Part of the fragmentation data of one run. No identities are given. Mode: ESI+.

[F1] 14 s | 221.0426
<mz_values>58.0653 73.0285 80.0262 85.0284 85.0648 104.1071 119.0189 120.0576 121.0609 122.0546 123.1169 133.0373 156.0362 157.0348 161.0288 162.9462 171.0415 191.0392 192.0468 193.0560 201.0522</mz_values>
<intensity_values>21 27 110 26 31 999 21 312 26 56 43 26 27 67 23 35 22 22 53 50 71</intensity_values>

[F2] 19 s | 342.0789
<mz_values>85.0281 109.1015 136.0619 139.0726 140.0342 151.0727 260.0257 278.0367 279.0406 296.0471 297.0509 299.9971 301.0526 302.0566 319.0631 342.0793</mz_values>
<intensity_values>24 29 44 23 31 35 68 870 56 436 20 21 999 71 263 46</intensity_values>

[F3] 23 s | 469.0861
<mz_values>136.0620 229.0556 299.1132 399.0331 400.0362 469.0861</mz_values>
<intensity_values>33 82 22 999 125 436</intensity_values>

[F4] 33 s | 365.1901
<mz_values>109.1013 121.1011 139.0727 151.0727 152.0760 153.0885 165.0885 183.0990 189.1645 195.0991 196.1018 197.1147 227.1252 238.0164 325.0245 329.2111</mz_values>
<intensity_values>21 24 57 999 24 130 207 444 29 316 20 20 147 48 47 45</intensity_values>

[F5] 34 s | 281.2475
<mz_values>55.0546 57.0702 67.0544 69.0700 71.0856 72.0808 81.0699 83.0855 93.0700 95.0855 97.1012 107.0855 109.1012 111.1168 119.0856 121.1012 123.1168 133.1012 135.1169 136.0618 136.0757 147.1169 149.1325 161.1325 163.1482 175.1481 245.2264 263.2369</mz_values>
<intensity_values>356 357 283 999 250 532 591 980 196 655 981 222 452 473 251 276 272 343 243 326 445 330 259 304 179 243 738 549</intensity_values>

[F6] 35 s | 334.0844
<mz_values>158.9741 176.9848 227.1072 252.0309 257.0802 269.1191 270.0424 271.0449 288.0530 289.0539 292.0641 293.0583 294.0628 311.0690 312.0730 334.0858</mz_values>
<intensity_values>82 45 25 67 32 27 748 45 849 65 25 999 84 273 30 70</intensity_values>

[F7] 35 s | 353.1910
<mz_values>81.0699 95.0856 136.0616 139.0728 151.0728 152.0757 153.0884 163.0727 165.0885 171.0989 183.0990 195.0992 289.1384</mz_values>
<intensity_values>31 22 22 945 999 29 70 72 26 170 439 49 40</intensity_values>

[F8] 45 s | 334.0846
<mz_values>158.9740 171.1166 176.9847 213.1283 224.0367 227.1067 252.0314 257.0817 269.1175 270.0424 270.1201 271.0452 288.0530 289.0562 293.0584 294.0630 311.0689 312.0738 334.0857</mz_values>
<intensity_values>92 28 51 22 22 60 62 22 99 679 29 55 731 62 999 87 258 23 57</intensity_values>

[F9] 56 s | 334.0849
<mz_values>158.9739 176.9845 252.0311 257.0812 269.1176 270.0424 271.0453 288.0530 289.0559 293.0583 294.0627 311.0688 312.0736 334.0851</mz_values>
<intensity_values>90 49 70 20 31 708 55 745 64 999 83 248 26 59</intensity_values>

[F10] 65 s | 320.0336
<mz_values>120.0575 151.0730 158.0600 165.9590 183.0994 183.9697 193.9901 225.9802 237.9796 255.0072 255.9905 256.0262 256.9932 257.0815 272.0805 273.0195 273.0837 274.0019 274.0374 278.0516 278.1759 279.0069 279.0431 285.0192 297.0539</mz_values>
<intensity_values>36 35 21 47 20 31 41 28 105 21 999 95 54 20 27 103 63 62 140 31 41 109 161 70 45</intensity_values>

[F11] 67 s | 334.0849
<mz_values>158.9740 176.9847 252.0310 270.0424 271.0452 288.0531 289.0562 293.0584 294.0625 311.0690 312.0728 334.0850</mz_values>
<intensity_values>107 50 77 825 60 875 64 999 91 243 25 57</intensity_values>

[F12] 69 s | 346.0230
<mz_values>81.0698 102.0915 123.0437 123.1168 346.0224</mz_values>
<intensity_values>21 269 25 58 999</intensity_values>

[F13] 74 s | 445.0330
<mz_values>110.0601 134.0601 151.9794 177.9951 181.9901 194.9612 195.9693 196.0055 205.9899 213.9796 222.9926 224.0005 225.0031 241.0033 242.0109 255.0213 267.9904 272.0240 273.0319 296.0241 297.0317 298.0353 314.0346 315.0424 339.0423 341.0217 359.0318 360.0767</mz_values>
<intensity_values>159 448 104 57 138 92 62 74 187 75 112 999 63 74 186 64 161 120 375 241 640 67 120 410 229 100 84 115</intensity_values>

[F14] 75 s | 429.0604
<mz_values>56.9651 110.0602 134.0598 166.0177 178.0498 184.0282 190.0170 208.0282 209.0315 214.1085 226.0388 227.0421 231.0441 244.0494 249.0557 252.0178 270.0266 272.0813 290.0912 299.0703 341.0812 344.0456 359.0909 385.0810 387.1237 397.0399 405.1341</mz_values>
<intensity_values>207 48 37 30 38 78 50 435 23 31 999 54 21 91 45 83 35 68 23 29 89 27 29 21 35 26 22</intensity_values>

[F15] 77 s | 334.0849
<mz_values>158.9740 176.9845 252.0313 270.0424 271.0451 288.0531 289.0558 293.0583 294.0626 311.0689 312.0729 334.0850</mz_values>
<intensity_values>96 53 71 761 60 828 71 999 92 252 24 53</intensity_values>

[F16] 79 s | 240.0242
<mz_values>57.0702 125.0234 125.0597 139.0391 139.0753 142.0500 153.0910 180.1018 181.0857 196.0346 198.1126 199.1159</mz_values>
<intensity_values>21 48 33 36 28 45 111 32 62 29 999 188</intensity_values>

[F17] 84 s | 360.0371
<mz_values>71.0856 74.0966 81.0700 109.1010 116.1071 123.1170 151.0733 177.0883 216.1229 257.0901 272.0808 290.0920 337.2050 360.0384</mz_values>
<intensity_values>21 23 28 21 63 26 47 77 76 61 65 19 20 999</intensity_values>

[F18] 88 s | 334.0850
<mz_values>158.9739 176.9846 224.0368 252.0312 270.0424 271.0456 283.0129 287.0345 288.0530 289.0559 293.0583 294.0628 299.0350 311.0688 334.0845</mz_values>
<intensity_values>97 51 25 68 761 51 28 38 779 59 999 79 38 243 56</intensity_values>

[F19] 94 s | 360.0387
<mz_values>116.1073 216.1241 257.0894 360.0380</mz_values>
<intensity_values>33 40 80 999</intensity_values>

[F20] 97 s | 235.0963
<mz_values>57.0702 81.0700 95.0857 119.0857 129.0701 137.0593 157.1006 161.0600 161.0961 163.0507 164.0704 174.0676 175.0753 179.1068 185.0599 189.0554 189.0911 191.0703 193.0493 193.9301 194.0794 203.9965 207.0650 211.9414 217.0500 217.0857 218.0901 235.0947</mz_values>
<intensity_values>48 52 48 38 40 33 34 41 200 37 44 98 306 51 150 34 380 151 98 47 47 66 95 50 50 999 82 538</intensity_values>

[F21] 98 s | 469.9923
<mz_values>218.9738 235.9765 236.9844 298.9838 320.0128 345.9920 346.9956 364.0026 365.0060 382.0134 407.9927 408.9977 426.0038 469.9933</mz_values>
<intensity_values>44 33 46 38 38 999 152 345 50 31 455 98 51 736</intensity_values>

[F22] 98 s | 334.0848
<mz_values>158.9739 176.9845 221.0120 239.0225 252.0308 257.0242 270.0423 271.0454 283.0126 287.0348 288.0529 289.0560 293.0582 294.0622 299.0347 311.0688 312.0728 334.0851</mz_values>
<intensity_values>85 43 30 24 65 21 687 49 51 75 752 54 999 88 77 242 22 61</intensity_values>

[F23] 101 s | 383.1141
<mz_values>95.0856 130.0649 139.0726 148.0755 151.0728 172.0754 178.0415 181.0838 183.0987 190.0861 229.1566 245.0239 247.0210 259.0213 289.0320 290.0348 291.0298 301.0317 302.0353 303.0288 317.0454 319.0420 320.0451 321.0385 329.0446 331.0423 337.0499 339.0515</mz_values>
<intensity_values>31 65 102 55 181 56 27 27 76 58 30 31 69 174 905 232 163 999 258 173 73 340 81 54 32 59 99 25</intensity_values>

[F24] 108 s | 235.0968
<mz_values>57.0702 81.0699 95.0858 113.9639 119.0857 129.0701 131.0857 131.9741 133.1015 157.1011 161.0961 174.0675 175.0755 175.1112 179.1071 185.0599 189.0910 189.1265 191.0702 193.0494 193.9299 203.9968 207.0655 211.9407 217.0500 217.0858 218.0901 235.0948</mz_values>
<intensity_values>48 55 39 55 34 40 34 39 39 34 177 97 305 37 46 154 398 34 169 119 63 56 117 91 46 999 79 525</intensity_values>

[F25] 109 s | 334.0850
<mz_values>158.9740 176.9846 224.0372 252.0313 270.0424 271.0458 287.0333 288.0530 289.0566 293.0582 294.0627 299.0344 311.0688 334.0850</mz_values>
<intensity_values>131 64 25 85 918 59 23 990 75 999 92 28 261 57</intensity_values>

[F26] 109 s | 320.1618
<mz_values>80.0261 81.0700 120.0575 121.1011 123.0441 123.1168 146.0731 163.1120 172.0394 235.0186 253.9869 256.0267 257.0468 272.0814 273.0840 274.0370 278.0466 278.1750 279.0428 280.0667 290.0348 291.0301 297.0187 297.0537 297.9747 302.0355 303.0295 320.1618</mz_values>
<intensity_values>34 46 999 24 24 203 26 27 45 30 24 141 61 39 65 148 31 26 179 49 29 21 44 52 36 25 22 319</intensity_values>

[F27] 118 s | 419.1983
<mz_values>71.0858 84.0810 134.0967 149.0240 161.0553 193.0814 205.0810 237.1071 249.1072 250.1103 419.1969</mz_values>
<intensity_values>24 27 21 56 87 49 624 154 999 65 123</intensity_values>

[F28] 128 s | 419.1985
<mz_values>84.0808 139.0725 148.0618 161.0547 193.0811 205.0809 206.0835 237.1070 249.1071 250.1101 298.2018 419.2029</mz_values>
<intensity_values>25 40 32 71 36 644 24 143 999 56 36 149</intensity_values>

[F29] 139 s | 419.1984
<mz_values>161.0546 193.0815 205.0810 237.1072 249.1072 250.1095 419.2031</mz_values>
<intensity_values>80 28 313 100 999 57 135</intensity_values>

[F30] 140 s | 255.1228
<mz_values>69.0700 81.0700 83.0855 99.0441 107.0491 113.0234 125.0598 131.0856 135.0442 145.1013 149.0962 151.0389 153.0548 159.0805 163.1119 168.1019 173.0962 174.0998 177.0908 191.1068 192.1114 201.0912 209.1168 210.1125 218.0529 219.1015 237.1114 255.1206</mz_values>
<intensity_values>49 50 52 402 50 63 145 159 55 209 146 99 49 226 116 216 989 62 343 999 70 374 99 192 68 601 372 523</intensity_values>

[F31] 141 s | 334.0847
<mz_values>158.9739 176.9846 223.0053 224.0366 252.0311 270.0424 271.0470 288.0529 289.0572 293.0583 294.0642 311.0688 312.0735 334.0851</mz_values>
<intensity_values>96 45 42 24 76 726 45 789 64 999 81 238 21 79</intensity_values>

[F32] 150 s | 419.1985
<mz_values>161.0547 205.0810 237.1073 249.1072 250.1100</mz_values>
<intensity_values>79 191 61 999 56</intensity_values>

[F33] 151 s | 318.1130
<mz_values>85.0287 86.0963 102.0915 103.0946 124.1204 139.0727 151.0368 151.0734 155.0704 211.1117 227.1429 229.0751 231.0645 236.0588 239.1068 252.0323 253.1224 254.0697 255.1381 271.1325 272.0808 273.0869 275.0526 281.1162 290.0912 295.0962 299.1274 301.1059</mz_values>
<intensity_values>28 42 131 37 23 49 50 26 20 30 28 26 27 39 22 48 46 126 24 42 999 65 41 26 280 103 36 32</intensity_values>

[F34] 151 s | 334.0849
<mz_values>151.0728 153.0885 158.9739 171.1168 176.9846 185.0963 199.1121 213.1272 215.1067 227.1066 228.1098 241.1225 251.1062 252.0313 255.1015 269.1174 270.0424 270.1205 271.0488 288.0529 289.0569 293.0583 294.0655 297.1126 311.0688 312.0734 315.1220 334.0845</mz_values>
<intensity_values>22 22 100 58 55 35 39 36 56 166 40 29 26 74 31 253 717 74 36 784 51 999 86 33 236 22 24 89</intensity_values>

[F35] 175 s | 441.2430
<mz_values>139.0727 151.0727 153.0883 163.0728 165.0883 166.0923 177.0881 181.0834 183.0990 195.0989 196.1026 197.1148 207.0990 213.1095 215.1249 227.1250 239.1251 271.1512 345.1640 377.1909 409.2162</mz_values>
<intensity_values>33 282 417 34 636 23 24 82 388 999 41 23 24 20 27 228 36 25 170 30 49</intensity_values>

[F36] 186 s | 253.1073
<mz_values>55.0181 81.0699 97.0649 99.0441 109.0649 111.0442 119.0856 133.1014 139.0391 143.0855 147.0806 151.0391 157.0647 161.0961 171.0805 175.0752 179.1067 189.0911 193.0994 199.0755 207.0996 217.0861 218.0897 235.0583 235.0964 235.1342 236.0987 253.1051</mz_values>
<intensity_values>51 68 120 123 53 68 54 60 409 84 125 72 73 217 184 250 133 842 135 290 240 814 58 77 999 56 82 515</intensity_values>

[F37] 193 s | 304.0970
<mz_values>113.0597 197.0485 219.0654 222.0426 240.0541 243.0654 258.0649 259.0685 263.0701 276.0755 281.0809 287.0550</mz_values>
<intensity_values>107 22 30 36 163 26 999 54 24 233 95 31</intensity_values>

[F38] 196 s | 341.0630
<mz_values>69.0700 85.0649 86.0965 137.0598 150.0913 163.0369 173.0210 175.0004 191.0319 194.0450 197.0809 201.0887 217.0109 218.0138 232.0967 237.0394 250.1075 251.1109 255.0492 259.0602 265.0852 278.1023 279.1046 301.0709 322.1291 323.0544 323.1272 341.0634</mz_values>
<intensity_values>16 13 79 11 15 13 18 13 26 14 17 156 417 22 20 27 338 67 27 28 12 58 12 24 55 11 15 999</intensity_values>

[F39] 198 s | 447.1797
<mz_values>222.0423 240.0542 258.0649 259.0656 276.0755 281.0814 405.1329 406.1535 407.1568 424.1642 425.1670 447.1831</mz_values>
<intensity_values>31 105 676 36 141 51 44 999 132 333 40 104</intensity_values>

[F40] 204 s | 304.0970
<mz_values>69.0336 81.0700 95.0493 113.0598 123.0441 129.0700 147.1167 151.0389 174.0666 189.0907 201.0544 215.0704 217.0858 222.0431 229.0497 240.0542 241.0494 243.0652 258.0651 259.0677 261.0759 262.0797 263.0706 276.0755 281.0809 287.0552 287.1644</mz_values>
<intensity_values>21 22 30 675 23 24 23 37 23 23 28 20 47 33 288 135 34 44 999 62 520 23 30 250 138 141 22</intensity_values>

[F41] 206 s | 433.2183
<mz_values>96.0807 98.0965 167.1543 195.1493 196.1527 216.1231 217.1264 223.1441 224.1475 241.1546 251.1391 252.1422 262.1499 263.1620 279.1566 378.0505 433.2236</mz_values>
<intensity_values>30 28 106 806 64 22 21 999 80 31 215 21 20 57 30 35 206</intensity_values>

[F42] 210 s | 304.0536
<mz_values>95.0491 113.0596 165.0660 191.0701 201.0544 203.0701 213.0545 215.0704 217.0857 219.0651 231.0649 232.0683 235.0600 243.0650 245.0443 257.0442 258.0470 259.0601 261.0755 263.0548 269.0443 274.9985 275.0547 276.0578 287.0548 304.0529</mz_values>
<intensity_values>80 49 44 154 24 97 128 24 23 417 999 215 29 78 53 303 69 87 164 89 74 61 106 24 27 146</intensity_values>

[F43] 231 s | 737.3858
<mz_values>193.0473 247.1670 248.1703 263.1619 343.1514 417.2256 418.2292</mz_values>
<intensity_values>65 559 47 52 21 999 145</intensity_values>

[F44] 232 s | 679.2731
<mz_values>111.0052 219.0685 219.0994 235.0642 237.0799 238.0833 249.0797 255.0905 260.0957 313.1107 331.1223 343.1516 358.1342 359.1134 359.1466 360.1466 377.1271 378.1304 395.1376 396.1413 400.1428 418.1538 499.1639 539.2316 540.2365 679.2776</mz_values>
<intensity_values>23 37 24 21 506 33 33 301 49 29 32 75 23 153 322 46 999 111 484 53 165 26 80 148 20 788</intensity_values>

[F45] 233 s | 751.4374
<mz_values>247.1670 248.1703 387.2140 388.2175</mz_values>
<intensity_values>279 21 999 128</intensity_values>

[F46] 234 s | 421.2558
<mz_values>125.0211 151.0727 198.1126 263.1616 301.2140 308.1208 319.1874 319.2245 341.1742 357.1666 364.1120 365.1178 367.1511 385.1615 386.1655 391.2454 403.1720 403.2114 404.1684 404.2232 421.2608</mz_values>
<intensity_values>6 6 8 7 8 7 10 18 7 9 7 10 8 44 6 20 102 61 16 9 999</intensity_values>

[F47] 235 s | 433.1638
<mz_values>211.0643 229.0747 236.0584 254.0698 263.1620 272.0807 273.0839 290.0912 295.0964 392.0671 415.1649 433.1653</mz_values>
<intensity_values>30 44 45 147 63 999 68 244 70 30 23 743</intensity_values>

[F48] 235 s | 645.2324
<mz_values>278.9822 334.9959 336.0039 345.0165 350.0554 374.0559 392.0664 393.0692 419.0900 448.1289 449.1320</mz_values>
<intensity_values>21 26 169 67 30 46 996 107 22 999 128</intensity_values>

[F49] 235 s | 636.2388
<mz_values>124.0394 138.0914 180.1020 277.0544 278.0503 362.0711 383.0711 400.0740 401.0821 410.0947 415.1348 438.1379 439.1343 440.1372 442.0849 456.1503 457.1451 458.1477 472.1314 579.1702 636.2393</mz_values>
<intensity_values>40 23 53 13 145 19 13 16 21 14 15 13 147 28 68 53 649 91 28 15 999</intensity_values>

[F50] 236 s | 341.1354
<mz_values>163.0366 172.0968 176.0683 195.1211 201.0887 202.0920 299.1256 341.1358</mz_values>
<intensity_values>127 9 12 10 406 27 24 999</intensity_values>

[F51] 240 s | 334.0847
<mz_values>158.9740 176.9845 252.0309 270.0424 271.0453 288.0530 289.0559 293.0583 294.0611 311.0688 334.0849</mz_values>
<intensity_values>92 33 68 665 47 655 47 999 85 194 102</intensity_values>

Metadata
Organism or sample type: Alternaria
Acquired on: Q Exactive
Sample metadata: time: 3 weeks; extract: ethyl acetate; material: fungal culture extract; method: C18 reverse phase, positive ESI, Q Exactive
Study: Chemical and Genetic Fungal Diversity
